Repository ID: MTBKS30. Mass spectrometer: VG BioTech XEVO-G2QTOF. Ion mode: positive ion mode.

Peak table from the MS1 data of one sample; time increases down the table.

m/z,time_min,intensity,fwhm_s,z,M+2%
184.985,7.40,4.7e2,1,-,-
139.987,7.41,4.4e2,1,-,-
158.960,7.43,4.1e2,1,-,-
158.963,7.46,3.8e2,1,-,-
178.058,7.47,4.5e2,1,-,-
158.960,7.49,5.5e2,2,-,-
184.985,7.52,5.7e2,4,-,-
158.002,7.53,4.3e2,1,-,-
316.284,7.56,4.9e2,1,-,-
139.988,7.57,3.8e2,2,-,-
158.961,7.57,5.2e2,4,-,-
184.983,7.58,4.0e2,2,-,-
158.003,7.63,5.4e2,2,-,-
184.983,7.64,5.1e2,2,-,-
184.987,7.65,5.0e2,2,-,-
184.980,7.65,4.0e2,1,-,-
158.002,7.66,5.2e2,2,-,-
184.984,7.69,6.5e2,2,-,-
325.587,7.69,5.1e2,1,-,-
158.959,7.70,4.0e2,2,-,-
325.595,7.70,5.3e2,1,-,-
305.571,7.70,5.4e2,3,-,-
529.227,7.71,6.8e2,2,-,-
316.098,7.71,4.5e2,3,-,-
1038.420,7.71,4.2e2,1,-,-
1050.341,7.71,4.0e2,1,-,-
556.256,7.72,5.1e2,1,-,-
494.201,7.72,1.0e3,2,-,-
553.227,7.72,5.4e2,2,-,-
1038.434,7.72,4.8e2,1,-,-
308.114,7.73,5.1e2,3,2,-
556.251,7.73,5.1e2,0,-,-
1049.846,7.73,7.5e2,1,2,-
324.089,7.73,5.4e2,2,-,-
1023.376,7.73,7.9e2,2,-,-
1049.357,7.73,5.6e2,1,-,-
556.261,7.73,4.0e2,1,1,-
304.575,7.73,1.1e3,4,2,-
316.102,7.73,4.9e2,3,-,-
1049.348,7.74,5.2e2,1,-,-
1050.860,7.74,4.7e2,1,-,-
608.138,7.74,4.3e2,1,-,-
326.086,7.74,1.1e3,4,2,-
1038.396,7.74,5.7e2,4,-,-
305.074,7.74,3.8e2,1,-,-
514.205,7.74,9.2e2,3,-,-
608.145,7.74,4.2e2,1,-,-
494.185,7.75,1.2e3,2,-,-
345.601,7.75,3.9e2,1,2,-
304.577,7.75,9.7e2,3,-,-
1038.421,7.77,4.1e2,1,-,-
184.987,7.77,4.2e2,2,-,-
316.104,7.77,4.4e2,1,-,-
158.963,7.78,4.7e2,1,-,-
326.088,7.78,7.9e2,1,-,-
158.000,7.84,4.1e2,1,-,-
512.204,7.84,6.4e2,1,-,-
184.986,7.85,4.9e2,2,-,-
90.506,7.86,4.8e2,1,-,-
158.962,7.87,6.1e2,2,-,-
511.194,7.88,6.8e2,1,-,-
158.003,7.89,4.8e2,2,-,-
511.195,7.90,5.4e2,0,-,-
90.506,7.92,4.2e2,4,-,-
158.961,7.93,5.4e2,3,-,-
90.505,7.93,4.4e2,1,-,-
184.986,7.95,5.7e2,7,-,-
184.982,7.95,3.9e2,3,-,-
511.196,7.97,4.0e2,2,1,-
139.986,7.97,5.1e2,1,-,-
224.165,7.98,4.2e2,0,-,-
158.960,7.99,4.8e2,3,-,-
111.521,7.99,4.6e2,2,-,-
158.962,8.00,4.0e2,1,-,-
90.505,8.01,4.0e2,1,-,-
90.504,8.05,4.2e2,1,-,-
158.001,8.06,4.7e2,4,-,-
281.244,8.06,3.8e2,1,-,-
158.003,8.07,4.1e2,2,-,-
111.522,8.07,4.0e2,1,-,-
158.961,8.09,4.0e2,2,-,-
90.505,8.09,4.1e2,1,-,-
139.988,8.10,4.4e2,2,-,-
158.000,8.11,4.0e2,2,-,-
184.985,8.11,4.7e2,2,-,-
184.985,8.12,7.2e2,1,-,-
139.989,8.14,4.2e2,2,-,-
158.002,8.15,4.4e2,2,-,-
224.165,8.19,4.3e2,1,-,-
90.505,8.20,4.8e2,2,-,-
325.235,8.20,6.1e2,3,-,-
184.986,8.21,5.7e2,2,-,-
184.985,8.23,5.7e2,4,-,-
158.002,8.27,4.0e2,2,-,-
158.962,8.28,4.7e2,1,-,-
158.960,8.30,4.4e2,2,-,-
139.987,8.31,4.6e2,5,-,-
90.506,8.34,4.1e2,3,-,-
184.984,8.34,5.9e2,6,-,-
111.522,8.36,4.1e2,3,-,-
353.260,8.37,4.5e2,1,-,-
367.146,8.38,4.8e2,1,2,-
158.002,8.39,3.8e2,2,-,-
367.154,8.39,4.6e2,1,-,-
158.961,8.40,3.9e2,5,-,-
261.218,8.40,4.1e2,2,-,-
353.274,8.42,5.9e2,1,-,-
111.521,8.49,5.4e2,1,-,-
476.283,8.49,5.0e2,1,1,-
279.235,8.50,4.0e2,3,-,-
139.986,8.52,4.7e2,1,-,-
518.332,8.52,5.4e2,1,-,-
90.506,8.52,6.1e2,1,-,-
518.325,8.53,9.0e2,3,1,-
184.985,8.54,7.0e2,13,-,-
184.988,8.56,4.5e2,2,-,-
111.520,8.62,3.9e2,2,-,-
90.505,8.63,5.3e2,1,-,-
90.508,8.64,3.9e2,1,-,-
139.988,8.68,5.0e2,7,-,-
90.508,8.69,3.8e2,1,-,-
224.167,8.70,4.4e2,0,-,-
224.165,8.72,4.0e2,3,-,-
139.987,8.74,6.4e2,1,-,-
279.230,8.74,4.1e2,4,-,-
111.521,8.76,5.0e2,5,-,-
90.506,8.77,4.4e2,1,-,-
184.985,8.77,7.0e2,2,-,-
184.985,8.83,8.2e2,6,-,-
90.504,8.86,5.4e2,1,-,-
111.521,8.87,5.2e2,1,-,-
297.241,8.88,4.2e2,1,-,-
279.234,8.88,4.2e2,1,-,-
113.016,8.88,4.1e2,1,-,-
90.506,8.90,5.2e2,1,-,-
184.982,8.90,6.0e2,1,-,-
90.503,8.97,4.5e2,1,-,-
111.521,8.98,5.6e2,1,-,-
224.162,9.02,4.0e2,2,-,-
184.983,9.06,4.8e2,1,-,-
224.166,9.06,4.5e2,1,-,-
284.330,9.07,4.2e2,2,-,-
111.521,9.11,5.9e2,2,-,-
521.337,9.12,5.0e2,2,-,-
112.517,9.13,3.9e2,4,-,-
186.981,9.14,3.9e2,1,-,-
184.985,9.15,7.3e2,2,-,-
90.506,9.17,7.2e2,1,-,-
520.337,9.18,9.2e2,1,1,-
184.985,9.18,6.5e2,1,-,-
186.983,9.18,3.9e2,1,-,-
200.201,9.18,8.2e2,2,-,-
261.221,9.20,5.6e2,2,-,-
279.233,9.20,3.8e2,1,-,-
112.520,9.22,3.9e2,0,-,-
139.987,9.25,6.1e2,10,-,-
184.992,9.26,3.9e2,1,-,-
184.983,9.30,5.7e2,1,-,-
139.990,9.35,4.9e2,2,-,-
326.378,9.35,4.3e2,3,-,-
112.518,9.49,3.8e2,2,-,-
224.162,9.49,3.9e2,2,-,-
111.521,9.51,5.3e2,1,-,-
139.988,9.52,5.3e2,12,-,-
111.519,9.52,5.0e2,1,-,-
184.985,9.53,7.9e2,14,-,-
279.233,9.55,4.2e2,4,-,-
90.504,9.55,5.7e2,1,-,-
111.521,9.56,6.0e2,4,-,-
139.987,9.57,6.6e2,4,-,-
224.164,9.59,4.0e2,1,-,-
113.017,9.59,4.1e2,2,-,-
139.985,9.60,5.2e2,1,-,-
224.167,9.62,4.2e2,1,-,-
354.404,9.62,6.1e2,2,-,-
186.984,9.62,3.9e2,1,-,-
354.410,9.62,8.3e2,2,-,-
224.162,9.65,4.2e2,3,-,-
184.983,9.65,6.9e2,1,-,-
186.981,9.66,4.0e2,5,-,-
112.518,9.68,4.3e2,1,-,-
224.167,9.71,3.9e2,2,-,-
90.506,9.72,7.3e2,3,-,-
139.984,9.75,4.2e2,1,-,-
224.169,9.78,3.9e2,1,-,-
139.988,9.79,6.5e2,3,-,-
186.982,9.80,3.9e2,1,-,-
142.122,9.80,4.2e2,1,-,-
142.122,9.81,4.0e2,1,-,-
186.982,9.84,4.7e2,3,-,-
184.986,9.87,1.1e3,14,-,-
112.519,9.89,4.1e2,2,-,-
224.166,9.90,4.0e2,3,-,-
184.989,9.90,7.7e2,1,-,-
90.506,9.91,5.4e2,4,-,-
111.520,9.92,4.5e2,1,-,-
90.504,9.93,5.6e2,2,-,-
224.163,9.98,4.2e2,2,-,-
141.985,9.99,4.8e2,1,-,-
113.017,10.00,3.9e2,2,-,-
224.164,10.03,5.6e2,1,-,-
90.508,10.03,4.3e2,1,-,-
111.521,10.04,6.3e2,3,-,-
184.986,10.04,1.0e3,14,-,-
224.165,10.05,4.7e2,2,-,-
139.988,10.07,7.9e2,5,-,-
112.518,10.08,4.0e2,3,-,-
186.981,10.08,4.4e2,8,-,-
149.023,10.11,9.3e2,3,-,-
90.506,10.11,6.0e2,2,-,-
184.989,10.11,5.6e2,1,-,-
142.122,10.11,4.7e2,4,-,-
91.503,10.12,4.4e2,1,-,-
224.163,10.12,4.7e2,4,-,-
224.166,10.15,5.8e2,2,-,-
113.017,10.16,4.0e2,2,-,-
91.504,10.18,4.2e2,1,-,-
283.259,10.18,4.2e2,2,-,-
111.521,10.19,6.8e2,1,-,-
224.162,10.19,5.1e2,1,-,-
223.992,10.20,3.9e2,1,-,-
112.519,10.22,4.6e2,1,-,-
224.165,10.22,5.6e2,5,1,-
90.507,10.22,4.9e2,1,-,-
283.261,10.23,4.4e2,1,-,-
90.505,10.24,7.0e2,2,-,-
283.264,10.24,7.3e2,8,-,-
142.123,10.25,3.9e2,1,-,-
131.532,10.28,4.6e2,1,-,-
184.984,10.28,9.2e2,1,-,-
113.016,10.28,4.4e2,2,-,-
90.506,10.29,7.5e2,3,-,-
112.518,10.32,4.1e2,2,-,-
224.164,10.34,6.8e2,3,-,-
142.122,10.34,4.6e2,4,-,-
223.987,10.36,3.9e2,3,-,-
186.981,10.38,4.9e2,1,-,-
182.960,10.42,4.2e2,1,-,-
283.265,10.42,5.6e2,1,-,-
139.989,10.44,6.4e2,1,-,-
223.988,10.45,4.4e2,2,-,-
112.519,10.45,3.8e2,2,-,-
283.262,10.46,7.3e2,4,-,-
173.131,10.47,4.5e2,1,-,-
255.211,10.48,6.0e2,1,-,-
223.990,10.48,4.2e2,2,-,-
90.507,10.49,5.1e2,1,-,-
184.985,10.49,8.8e2,12,-,-
301.213,10.49,4.0e2,1,-,-
139.988,10.51,7.8e2,3,-,-
283.263,10.52,7.9e2,4,-,-
639.246,10.52,4.9e2,2,-,-
111.521,10.52,6.7e2,3,-,-
139.989,10.53,7.2e2,1,-,-
639.255,10.53,4.2e2,2,-,-
223.987,10.54,4.8e2,3,-,-
113.017,10.55,4.2e2,3,-,-
223.991,10.56,4.5e2,4,-,-
111.518,10.59,4.1e2,1,-,-
141.982,10.60,4.5e2,1,-,-
283.259,10.61,5.4e2,1,-,-
186.982,10.61,4.5e2,2,-,-
111.520,10.64,6.0e2,1,-,-
283.263,10.64,6.7e2,8,-,-
223.989,10.65,4.4e2,6,-,-
284.911,10.66,4.2e2,2,-,-
113.015,10.67,4.5e2,2,-,-
224.167,10.67,4.7e2,1,1,-
112.518,10.69,4.1e2,2,-,-
142.122,10.70,4.1e2,3,-,-
283.260,10.71,5.8e2,2,-,-
224.163,10.72,6.0e2,4,-,-
113.017,10.73,5.2e2,3,-,-
131.533,10.73,4.1e2,3,-,-
186.982,10.73,3.9e2,1,-,-
184.985,10.74,1.0e3,12,1,-
111.521,10.74,7.6e2,5,-,-
90.505,10.74,7.5e2,2,-,-
113.016,10.74,4.4e2,2,-,-
283.265,10.75,4.7e2,3,-,-
283.262,10.79,7.3e2,1,-,-
224.165,10.79,7.3e2,5,-,-
606.253,10.81,6.6e2,1,-,-
608.261,10.81,6.0e2,1,-,-
224.166,10.81,9.5e2,1,-,-
606.245,10.82,8.7e2,2,-,-
263.241,10.85,8.8e2,1,-,-
263.237,10.86,7.1e2,1,-,-
608.259,10.86,3.9e2,1,-,-
255.236,10.86,3.9e2,1,-,-
284.267,10.86,7.2e2,1,-,-
570.594,10.87,7.6e2,1,1,-
297.241,10.87,4.4e2,1,-,-
223.989,10.87,4.0e2,1,-,-
245.227,10.87,3.8e2,1,-,-
153.128,10.87,4.4e2,5,-,-
263.237,10.88,7.4e2,1,1,-
255.231,10.88,6.6e2,4,-,-
223.985,10.88,4.1e2,1,-,-
591.387,10.89,5.7e2,2,-,-
547.357,10.89,5.6e2,1,-,-
526.424,10.89,4.0e2,1,-,-
570.454,10.89,4.0e2,3,-,-
223.989,10.90,4.2e2,2,-,-
249.260,10.90,6.8e2,2,-,-
297.241,10.90,6.0e2,3,-,-
421.348,10.90,5.9e2,1,-,-
503.337,10.91,6.6e2,2,-,-
112.020,10.91,4.4e2,2,-,-
466.409,10.93,4.6e2,2,-,-
378.332,10.93,4.1e2,2,-,-
110.019,10.93,4.5e2,6,-,-
333.296,10.93,4.0e2,2,-,-
627.664,10.93,8.5e2,1,-,-
598.637,10.93,7.9e2,1,-,-
279.231,10.93,7.7e2,3,1,-
333.298,10.93,4.7e2,3,-,-
459.310,10.94,6.4e2,4,1,-
352.320,10.94,1.0e3,3,1,-
482.400,10.94,9.0e2,1,-,-
599.411,10.94,6.8e2,3,-,-
633.414,10.94,5.8e2,2,1,58
621.277,10.94,4.3e2,2,-,-
249.258,10.94,7.8e2,3,-,-
627.653,10.94,6.2e2,0,-,-
621.267,10.94,5.9e2,3,-,-
617.420,10.95,1.0e3,1,-,-
570.464,10.95,4.9e2,2,-,-
225.168,10.95,6.0e2,1,-,-
598.633,10.95,5.9e2,1,-,-
297.243,10.95,5.7e2,3,1,-
352.314,10.95,4.6e2,1,-,-
526.432,10.95,5.7e2,6,-,-
547.354,10.95,5.1e2,1,-,-
617.413,10.95,5.1e2,4,-,-
599.418,10.96,4.8e2,1,-,-
153.126,10.96,6.0e2,1,-,-
171.149,10.96,5.7e2,2,-,-
465.369,10.96,4.6e2,2,-,-
415.284,10.96,4.4e2,2,-,-
149.023,10.96,1.0e3,9,-,-
181.121,10.96,8.5e2,5,1,-
635.423,10.97,4.0e2,1,-,-
281.243,10.97,9.0e2,0,-,-
421.352,10.97,7.0e2,2,-,-
279.159,10.97,3.8e2,3,-,-
377.325,10.98,1.1e3,2,-,-
459.304,10.98,6.1e2,1,-,-
438.376,10.98,5.0e2,5,-,-
653.302,10.98,8.2e2,1,1,-
626.654,10.98,7.4e2,1,-,-
547.358,10.98,4.2e2,1,-,-
503.330,10.98,6.8e2,3,1,-
422.383,10.98,4.5e2,1,-,-
482.403,10.98,7.1e2,1,-,-
503.335,10.98,6.3e2,1,1,-
653.270,10.98,8.1e2,1,1,-
636.243,10.98,5.6e2,1,-,-
653.248,10.98,4.5e2,1,-,-
338.344,10.99,6.1e2,1,-,-
128.106,10.99,5.9e2,3,-,-
652.255,10.99,4.7e2,1,-,-
333.300,10.99,4.2e2,2,-,-
284.266,10.99,1.0e3,8,-,-
654.299,10.99,4.9e2,1,-,-
415.278,10.99,4.8e2,3,-,-
124.086,10.99,3.8e2,1,-,-
297.245,11.00,4.4e2,1,-,-
293.209,11.00,4.4e2,1,-,-
153.133,11.00,3.8e2,1,-,-
459.308,11.00,5.7e2,3,-,-
268.275,11.00,5.1e2,1,-,-
207.159,11.00,4.3e2,2,-,-
184.133,11.00,4.2e2,1,-,-
482.403,11.00,4.9e2,3,-,-
377.331,11.01,5.6e2,1,-,-
112.017,11.01,4.2e2,1,-,-
675.217,11.01,5.4e2,1,-,-
621.270,11.01,4.0e2,1,-,-
354.410,11.01,5.1e2,7,-,-
778.242,11.01,5.1e2,1,-,-
179.068,11.01,4.8e2,1,-,-
526.436,11.01,4.3e2,2,-,-
282.252,11.01,4.0e2,0,-,-
693.181,11.01,1.1e3,3,-,-
778.255,11.02,6.5e2,2,1,-
763.216,11.02,4.4e2,1,-,-
268.268,11.02,4.7e2,1,-,-
639.280,11.02,7.6e2,1,-,-
377.320,11.02,5.3e2,0,-,-
694.180,11.02,5.1e2,2,-,-
279.227,11.02,4.2e2,1,-,-
710.200,11.02,7.7e2,2,-,-
731.135,11.02,6.0e2,1,-,-
268.273,11.02,4.6e2,2,-,-
738.240,11.02,4.6e2,2,-,-
752.211,11.02,4.3e2,1,-,-
710.209,11.02,7.4e2,2,-,-
226.179,11.03,5.8e2,3,-,-
240.159,11.03,6.0e2,0,-,-
